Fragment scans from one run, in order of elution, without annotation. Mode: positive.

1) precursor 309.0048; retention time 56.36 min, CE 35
175.018,"4"
175.994,"5"
202.008,"13"
202.971,"20"
209.031,"8"
210.017,"8"
238.974,"3"
244.046,"8"
245.059,"91"
246.036,"14"
265.964,"11"
267.045,"30"
279.989,"11"
281.022,"100"

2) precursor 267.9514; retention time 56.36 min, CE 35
165.999,"7"
167.021,"5"
168.042,"4"
169.081,"2"
176.002,"4"
202.009,"19"
204.001,"36"
224.953,"2"
239.949,"100"

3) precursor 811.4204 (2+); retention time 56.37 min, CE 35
666.550,"12"
680.392,"54"
722.991,"16"
728.091,"4"
736.777,"100"
737.447,"30"
788.520,"30"
793.199,"6"
794.031,"8"
1066.450,"7"
1164.471,"7"
1165.480,"15"
1166.615,"7"
1222.526,"6"

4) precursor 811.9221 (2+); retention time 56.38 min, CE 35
666.893,"10"
680.232,"23"
680.941,"32"
723.320,"6"
737.181,"100"
737.976,"16"
789.003,"22"
793.713,"5"
794.359,"6"
1066.550,"6"
1164.397,"6"
1165.430,"8"
1166.507,"15"
1223.520,"7"

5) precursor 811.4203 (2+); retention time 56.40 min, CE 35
666.342,"15"
680.198,"53"
681.010,"14"
723.005,"17"
736.774,"100"
737.556,"32"
788.355,"19"
789.184,"7"
793.690,"11"
1066.417,"6"
1164.634,"9"
1165.586,"18"
1166.515,"5"
1222.561,"8"

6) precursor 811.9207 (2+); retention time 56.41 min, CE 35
666.763,"11"
679.962,"14"
680.852,"67"
722.752,"8"
723.500,"22"
736.684,"38"
737.324,"100"
738.027,"31"
788.973,"28"
794.148,"17"
1066.441,"9"
1165.539,"15"
1166.527,"19"
1223.526,"9"

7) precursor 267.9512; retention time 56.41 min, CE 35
166.086,"7"
167.120,"4"
168.057,"4"
169.036,"2"
176.128,"3"
202.101,"16"
204.054,"37"
225.071,"3"
239.953,"100"

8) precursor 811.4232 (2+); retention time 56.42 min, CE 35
666.171,"16"
680.191,"67"
680.968,"17"
722.774,"17"
728.574,"6"
736.482,"58"
737.119,"100"
788.269,"24"
793.195,"8"
794.031,"11"
1066.406,"8"
1164.482,"15"
1165.483,"19"
1222.486,"8"

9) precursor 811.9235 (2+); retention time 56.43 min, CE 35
666.153,"8"
667.001,"9"
680.165,"24"
680.958,"42"
723.419,"12"
736.648,"28"
737.470,"100"
789.030,"24"
793.717,"6"
794.466,"7"
1066.489,"6"
1067.451,"6"
1165.484,"12"
1166.516,"13"

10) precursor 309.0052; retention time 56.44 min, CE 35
175.061,"4"
176.002,"5"
181.229,"3"
202.029,"11"
203.048,"21"
209.101,"9"
210.070,"9"
244.057,"11"
245.078,"91"
246.056,"11"
265.978,"10"
266.979,"29"
280.163,"15"
281.038,"100"

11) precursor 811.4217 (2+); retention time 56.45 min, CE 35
666.237,"10"
680.378,"60"
722.859,"17"
728.118,"6"
736.783,"100"
737.467,"33"
788.332,"14"
789.000,"8"
793.615,"10"
1066.508,"7"
1164.467,"8"
1165.491,"18"
1166.532,"7"
1222.519,"8"

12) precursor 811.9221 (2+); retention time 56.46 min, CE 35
666.205,"7"
666.829,"9"
680.163,"24"
680.969,"55"
723.173,"20"
736.701,"33"
737.324,"100"
737.943,"28"
788.978,"26"
794.489,"12"
1164.550,"8"
1165.574,"13"
1166.501,"19"
1223.567,"8"

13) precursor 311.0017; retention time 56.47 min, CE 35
202.007,"4"
202.968,"6"
204.002,"8"
205.074,"16"
209.162,"6"
210.132,"8"
244.975,"34"
246.241,"15"
247.112,"62"
248.180,"7"
267.898,"15"
269.014,"36"
282.091,"12"
283.081,"100"

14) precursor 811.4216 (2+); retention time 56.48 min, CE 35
666.180,"12"
667.010,"6"
680.176,"45"
680.986,"16"
722.784,"12"
728.268,"7"
736.766,"100"
737.371,"23"
788.495,"21"
1066.472,"8"
1164.526,"7"
1165.511,"15"
1166.531,"8"
1222.607,"8"

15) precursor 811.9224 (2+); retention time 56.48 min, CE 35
666.739,"18"
680.746,"66"
723.521,"12"
728.575,"7"
736.784,"46"
737.534,"100"
788.997,"29"
793.823,"6"
794.499,"13"
1066.485,"6"
1067.464,"7"
1165.516,"11"
1166.536,"18"
1223.515,"9"

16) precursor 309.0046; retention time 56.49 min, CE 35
175.056,"4"
176.084,"4"
181.081,"3"
202.013,"12"
203.087,"21"
209.102,"7"
210.148,"11"
244.083,"11"
245.037,"92"
246.134,"15"
265.919,"12"
266.963,"32"
279.986,"14"
280.984,"100"

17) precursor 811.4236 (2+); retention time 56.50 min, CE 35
666.238,"7"
679.856,"10"
680.501,"41"
722.854,"9"
736.936,"100"
737.911,"5"
788.321,"14"
789.011,"6"
793.576,"7"
1066.473,"7"
1164.517,"6"
1165.547,"14"
1166.587,"5"
1222.573,"6"

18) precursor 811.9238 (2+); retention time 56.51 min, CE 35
666.387,"8"
667.094,"11"
680.169,"19"
680.947,"43"
723.242,"17"
736.660,"31"
737.557,"100"
788.990,"22"
793.789,"6"
794.464,"8"
1164.412,"6"
1165.562,"12"
1166.546,"14"
1223.485,"6"

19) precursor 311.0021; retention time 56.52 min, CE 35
201.979,"3"
203.004,"8"
203.977,"7"
205.042,"15"
209.167,"6"
210.153,"6"
245.082,"33"
246.136,"11"
247.103,"58"
248.139,"10"
267.981,"14"
269.041,"40"
282.042,"10"
283.058,"100"

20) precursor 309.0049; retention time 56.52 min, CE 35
175.073,"6"
176.087,"5"
181.061,"4"
202.017,"12"
203.023,"20"
209.005,"10"
210.138,"9"
244.002,"10"
245.034,"95"
246.067,"15"
265.967,"13"
266.999,"35"
279.988,"10"
281.015,"100"

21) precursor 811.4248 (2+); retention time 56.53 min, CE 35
666.269,"9"
680.376,"52"
722.935,"14"
728.645,"5"
736.803,"100"
737.560,"39"
788.573,"17"
793.918,"7"
995.581,"5"
1066.494,"7"
1164.502,"6"
1165.511,"21"
1166.597,"4"
1222.489,"5"

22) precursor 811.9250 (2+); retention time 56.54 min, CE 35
666.198,"9"
666.903,"13"
680.243,"22"
680.955,"49"
723.347,"16"
736.749,"55"
737.548,"100"
788.933,"35"
793.784,"9"
794.503,"7"
1066.598,"6"
1165.558,"14"
1166.446,"18"
1223.530,"7"

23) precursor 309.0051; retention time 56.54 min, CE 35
175.035,"3"
176.100,"5"
181.077,"4"
201.958,"12"
203.003,"25"
209.125,"10"
210.164,"11"
244.142,"10"
245.061,"90"
246.088,"12"
266.007,"14"
266.935,"35"
279.997,"12"
280.993,"100"

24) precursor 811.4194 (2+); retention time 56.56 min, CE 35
666.332,"16"
680.259,"56"
681.019,"10"
722.761,"11"
723.458,"6"
736.765,"100"
737.580,"28"
788.453,"22"
793.637,"8"
995.436,"6"
1066.471,"8"
1164.560,"8"
1165.526,"19"
1166.613,"6"

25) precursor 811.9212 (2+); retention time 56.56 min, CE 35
666.170,"8"
666.973,"16"
680.642,"65"
681.422,"9"
723.199,"18"
736.875,"74"
737.552,"100"
788.940,"29"
793.889,"12"
802.694,"8"
1066.540,"9"
1165.453,"11"
1166.524,"17"
1223.613,"7"

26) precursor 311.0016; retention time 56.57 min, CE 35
203.076,"7"
204.021,"8"
205.074,"14"
209.095,"6"
210.097,"6"
244.214,"4"
245.072,"29"
246.270,"13"
247.104,"51"
248.149,"8"
267.926,"12"
269.001,"32"
282.209,"12"
283.046,"100"

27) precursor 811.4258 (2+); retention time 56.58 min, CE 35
666.237,"10"
679.966,"14"
680.581,"32"
722.798,"9"
728.165,"6"
736.933,"100"
737.902,"5"
788.486,"17"
793.641,"9"
1066.421,"5"
1164.493,"6"
1165.503,"16"
1166.518,"6"
1222.569,"6"

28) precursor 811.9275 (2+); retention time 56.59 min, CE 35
666.213,"7"
666.854,"11"
680.113,"21"
680.959,"57"
723.610,"14"
736.695,"28"
737.366,"100"
738.023,"19"
788.961,"29"
794.124,"13"
1164.491,"6"
1165.562,"13"
1166.532,"16"
1223.604,"7"

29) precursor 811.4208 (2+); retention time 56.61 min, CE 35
666.313,"17"
680.211,"39"
680.916,"18"
722.995,"12"
728.126,"6"
736.893,"100"
737.892,"7"
788.568,"25"
793.626,"7"
1066.422,"7"
1164.649,"9"
1165.582,"19"
1166.589,"5"
1222.586,"9"

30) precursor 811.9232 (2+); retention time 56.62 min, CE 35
666.617,"10"
680.124,"17"
680.933,"52"
722.913,"6"
723.655,"12"
736.738,"46"
737.523,"100"
789.050,"26"
794.199,"11"
1067.409,"6"
1164.488,"7"
1165.503,"15"
1166.485,"16"
1222.594,"6"

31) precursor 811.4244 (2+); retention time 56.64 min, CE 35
666.272,"8"
680.406,"47"
722.825,"12"
723.567,"4"
728.588,"5"
736.925,"100"
738.009,"6"
788.585,"18"
793.986,"6"
802.210,"4"
1164.578,"8"
1165.483,"16"
1166.450,"5"
1222.524,"5"

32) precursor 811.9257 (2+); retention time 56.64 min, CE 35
666.985,"11"
680.321,"28"
681.035,"29"
723.398,"11"
728.643,"5"
737.121,"100"
737.963,"18"
788.821,"18"
789.485,"5"
794.472,"7"
1067.554,"6"
1165.496,"10"
1166.518,"13"
1223.454,"6"

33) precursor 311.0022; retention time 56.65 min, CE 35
202.982,"6"
203.951,"8"
205.066,"13"
209.190,"5"
210.125,"6"
212.049,"4"
245.032,"29"
246.175,"14"
247.062,"57"
248.151,"10"
267.954,"15"
268.940,"43"
282.139,"11"
282.984,"100"

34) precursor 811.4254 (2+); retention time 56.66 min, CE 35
666.287,"15"
680.262,"58"
680.989,"22"
722.965,"12"
728.630,"11"
736.442,"27"
737.087,"100"
788.455,"32"
794.030,"9"
1066.582,"10"
1164.464,"9"
1165.484,"23"
1166.472,"6"
1222.600,"11"

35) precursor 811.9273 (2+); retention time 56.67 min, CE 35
666.764,"11"
680.206,"15"
680.981,"37"
723.534,"12"
737.164,"100"
737.937,"21"
789.043,"26"
794.500,"5"
802.576,"4"
1067.441,"5"
1165.588,"7"
1166.508,"11"
1222.669,"5"
1223.580,"6"

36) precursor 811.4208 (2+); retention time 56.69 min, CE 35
665.976,"5"
666.608,"11"
680.381,"73"
722.829,"15"
728.182,"5"
736.733,"100"
737.473,"36"
788.502,"28"
793.626,"9"
1066.481,"7"
1164.563,"7"
1165.535,"19"
1166.519,"7"
1222.461,"10"

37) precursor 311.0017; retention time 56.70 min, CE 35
178.096,"4"
203.024,"5"
204.007,"7"
205.044,"11"
209.087,"5"
210.125,"6"
245.070,"26"
246.163,"12"
247.029,"53"
248.107,"8"
267.982,"14"
269.019,"40"
282.142,"10"
283.002,"100"

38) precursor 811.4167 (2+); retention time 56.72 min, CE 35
666.096,"9"
666.831,"7"
680.253,"46"
681.056,"14"
722.928,"16"
736.354,"10"
736.990,"100"
788.544,"19"
793.584,"12"
1066.421,"8"
1164.613,"9"
1165.581,"18"
1166.489,"6"
1222.554,"8"

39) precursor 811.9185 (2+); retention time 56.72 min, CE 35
666.086,"6"
666.938,"14"
680.176,"20"
680.999,"34"
723.510,"13"
736.650,"31"
737.489,"100"
789.025,"22"
794.065,"13"
1067.454,"6"
1164.470,"6"
1165.558,"12"
1166.505,"14"
1223.583,"6"

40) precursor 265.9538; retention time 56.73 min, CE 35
138.135,"2"
166.056,"13"
167.118,"6"
173.969,"8"
201.988,"53"
222.996,"4"
237.960,"100"

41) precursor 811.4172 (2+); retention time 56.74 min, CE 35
666.196,"10"
666.907,"6"
679.816,"6"
680.449,"45"
722.979,"17"
736.270,"15"
736.976,"100"
788.504,"21"
793.413,"6"
794.134,"5"
1066.437,"8"
1164.537,"8"
1165.483,"19"
1222.498,"6"

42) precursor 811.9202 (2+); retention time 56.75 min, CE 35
666.175,"8"
666.941,"13"
680.161,"24"
680.852,"34"
681.556,"7"
722.780,"7"
723.535,"15"
728.562,"11"
736.740,"34"
737.484,"100"
788.972,"26"
794.113,"16"
1165.604,"18"
1166.506,"13"

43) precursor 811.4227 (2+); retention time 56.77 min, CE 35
666.245,"13"
680.209,"29"
680.914,"14"
722.754,"10"
728.075,"5"
736.934,"100"
737.982,"7"
788.435,"17"
793.945,"10"
1066.363,"6"
1164.458,"6"
1165.464,"12"
1166.560,"5"
1222.536,"7"

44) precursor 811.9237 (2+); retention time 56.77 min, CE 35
666.072,"7"
666.897,"12"
680.209,"30"
680.839,"32"
681.464,"9"
723.252,"16"
736.628,"32"
737.470,"100"
789.057,"20"
794.102,"11"
1066.496,"6"
1067.556,"6"
1165.475,"11"
1166.492,"18"

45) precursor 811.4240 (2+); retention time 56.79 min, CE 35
666.466,"11"
680.280,"38"
680.971,"15"
722.730,"12"
736.886,"100"
737.846,"6"
788.506,"22"
793.583,"9"
801.876,"4"
1066.415,"6"
1164.470,"7"
1165.503,"15"
1166.525,"4"
1222.540,"7"

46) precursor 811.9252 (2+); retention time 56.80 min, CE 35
666.738,"24"
680.128,"27"
680.922,"58"
722.702,"8"
723.600,"16"
728.525,"7"
736.840,"74"
737.536,"100"
789.023,"28"
794.008,"12"
1067.535,"8"
1165.513,"15"
1166.509,"22"
1223.498,"11"

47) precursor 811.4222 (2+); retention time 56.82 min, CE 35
666.155,"13"
679.826,"7"
680.465,"38"
722.951,"14"
736.949,"100"
737.911,"5"
788.572,"18"
794.080,"6"
802.181,"4"
1066.449,"7"
1164.516,"6"
1165.475,"15"
1166.559,"5"
1222.495,"5"

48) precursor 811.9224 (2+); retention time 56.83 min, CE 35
666.301,"9"
667.084,"11"
680.598,"70"
681.446,"12"
723.223,"18"
736.745,"57"
737.489,"100"
789.012,"34"
794.170,"15"
1066.565,"9"
1164.545,"8"
1165.513,"14"
1166.528,"18"
1223.567,"10"

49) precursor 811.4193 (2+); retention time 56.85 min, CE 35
666.514,"12"
680.283,"40"
681.047,"18"
722.836,"12"
736.724,"100"
737.425,"21"
788.326,"15"
789.028,"8"
793.275,"6"
793.903,"5"
1066.460,"7"
1164.519,"10"
1165.498,"18"
1222.517,"7"

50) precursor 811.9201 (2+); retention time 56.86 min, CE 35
666.141,"6"
667.068,"10"
680.630,"49"
681.357,"7"
722.779,"5"
723.540,"13"
728.573,"6"
737.128,"100"
737.969,"19"
788.950,"20"
794.482,"9"
1165.634,"10"
1166.534,"11"
1222.605,"5"

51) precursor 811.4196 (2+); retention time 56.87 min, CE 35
666.407,"16"
680.259,"61"
681.122,"12"
722.954,"18"
728.119,"9"
736.801,"100"
737.479,"35"
788.432,"25"
794.000,"12"
1066.499,"12"
1164.471,"11"
1165.458,"21"
1166.538,"8"
1222.613,"9"

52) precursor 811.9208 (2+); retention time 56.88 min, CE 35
666.274,"12"
666.988,"8"
680.374,"31"
681.009,"40"
723.305,"18"
727.894,"5"
736.661,"27"
737.458,"100"
789.020,"25"
794.293,"6"
1164.520,"8"
1165.656,"10"
1166.584,"15"
1223.613,"7"

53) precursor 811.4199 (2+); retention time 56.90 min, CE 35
666.544,"13"
680.227,"48"
681.065,"13"
722.878,"14"
736.738,"100"
737.461,"38"
788.329,"19"
789.011,"10"
793.776,"11"
1066.539,"9"
1164.497,"8"
1165.487,"23"
1166.538,"6"
1222.534,"9"

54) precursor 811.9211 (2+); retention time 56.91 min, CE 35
666.838,"15"
680.178,"22"
680.919,"39"
723.533,"10"
728.476,"7"
736.778,"45"
737.484,"100"
789.058,"28"
794.263,"18"
1067.567,"6"
1164.577,"6"
1165.516,"11"
1166.479,"13"
1223.514,"8"

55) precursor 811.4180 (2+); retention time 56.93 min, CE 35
666.431,"17"
680.358,"59"
722.721,"13"
727.772,"6"
736.786,"100"
737.494,"29"
788.366,"15"
789.063,"7"
793.676,"11"
1066.396,"8"
1164.452,"9"
1165.478,"19"
1166.487,"6"
1222.533,"7"

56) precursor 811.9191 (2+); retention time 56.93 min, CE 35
666.779,"16"
680.183,"23"
680.940,"44"
723.169,"13"
736.716,"28"
737.438,"100"
738.488,"6"
788.810,"19"
794.104,"9"
1067.467,"6"
1164.565,"6"
1165.584,"9"
1166.562,"13"
1222.527,"6"

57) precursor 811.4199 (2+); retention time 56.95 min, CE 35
666.472,"14"
680.258,"47"
680.925,"18"
722.730,"15"
736.567,"36"
737.204,"100"
788.424,"25"
793.737,"10"
995.503,"5"
1066.489,"9"
1164.457,"10"
1165.500,"17"
1166.561,"6"
1222.524,"9"

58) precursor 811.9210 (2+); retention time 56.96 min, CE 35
667.022,"8"
680.579,"52"
681.378,"11"
723.523,"8"
728.572,"9"
737.145,"100"
737.924,"23"
788.996,"23"
794.039,"9"
1066.461,"5"
1165.428,"8"
1166.431,"13"
1222.514,"5"
1223.526,"7"

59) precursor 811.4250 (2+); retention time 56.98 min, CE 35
666.136,"10"
666.860,"7"
680.364,"53"
722.767,"11"
723.605,"4"
736.933,"100"
788.454,"19"
793.375,"6"
1065.453,"5"
1066.536,"5"
1164.498,"5"
1165.531,"16"
1166.599,"6"
1222.538,"7"

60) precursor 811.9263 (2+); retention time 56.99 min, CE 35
666.035,"6"
667.031,"14"
680.232,"38"
680.988,"42"
723.193,"13"
736.742,"36"
737.511,"100"
789.017,"24"
794.110,"12"
802.477,"5"
1066.439,"7"
1165.506,"10"
1166.476,"17"
1223.536,"9"

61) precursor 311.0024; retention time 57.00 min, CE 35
178.118,"4"
203.033,"5"
203.997,"6"
205.027,"13"
209.062,"6"
210.164,"7"
245.029,"27"
246.120,"9"
247.072,"59"
248.204,"6"
268.047,"13"
268.944,"28"
281.929,"11"
283.066,"100"

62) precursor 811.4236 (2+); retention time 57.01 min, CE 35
666.211,"12"
666.949,"5"
680.269,"42"
680.972,"15"
722.764,"10"
723.387,"7"
736.475,"21"
737.085,"100"
788.537,"22"
793.802,"8"
1066.428,"7"
1164.446,"6"
1165.510,"18"
1222.566,"8"

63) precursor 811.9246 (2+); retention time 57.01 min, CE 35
667.006,"18"
680.184,"28"
680.939,"52"
723.499,"19"
736.672,"43"
737.314,"100"
738.076,"33"
788.791,"22"
789.511,"8"
794.103,"10"
1067.461,"7"
1165.641,"15"
1166.623,"17"
1223.496,"10"

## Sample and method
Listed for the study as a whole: Solanum lycopersicum, Solanum peruvianum, Solanum pennellii, Solanum galapagense
MS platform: LTQ-FT (Thermo Fisher Scientific)
Sample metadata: tissue: fruit; cultivar: LA0372; organism: Solanum peruvianum
Title: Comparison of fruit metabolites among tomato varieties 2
